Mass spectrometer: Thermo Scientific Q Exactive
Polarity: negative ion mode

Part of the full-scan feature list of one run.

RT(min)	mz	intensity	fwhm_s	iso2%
1.42	174.839	1.5e6	5	-
1.42	136.863	7.0e5	10	-
1.42	137.036	5.3e5	28	-
1.42	171.832	3.9e5	10	-
1.44	160.842	6.4e6	18	96
1.44	182.930	5.4e6	4	47
1.44	136.892	4.2e6	6	-
1.44	164.836	1.9e6	18	-
1.44	98.967	5.0e5	12	-
1.44	192.959	3.8e5	20	-
1.45	134.895	1.4e7	6	-
1.45	155.911	3.1e6	5	78
1.45	135.895	1.5e6	6	34
1.45	132.900	7.7e5	6	-
1.45	159.905	5.7e5	4	-
1.45	164.838	5.5e5	10	-
1.45	166.836	5.1e5	10	-
1.45	128.999	4.6e5	13	-
1.45	225.026	4.2e5	10	-
1.45	158.847	4.1e5	10	-
1.45	164.839	1.8e6	13	-
1.45	248.023	1.1e6	29	5
1.45	166.835	7.2e5	10	-
1.51	116.973	1.4e6	24	-
1.56	198.954	5.8e5	21	-
1.57	118.970	4.7e5	25	-
1.83	86.000	2.1e6	36	-
1.83	255.822	5.0e5	21	-
1.83	257.819	4.9e5	21	-
1.89	311.169	5.0e5	10	6
1.89	325.184	3.9e5	10	11
1.90	283.264	2.1e6	4	-
1.90	160.935	3.9e5	13	-
1.91	293.176	1.4e6	2	-
1.91	329.153	3.9e5	2	-
1.92	248.997	4.2e6	3	4
1.92	83.025	3.5e6	4	-
1.92	332.059	1.1e6	2	32
1.92	554.346	8.5e5	2	-
1.92	530.302	6.5e5	2	26
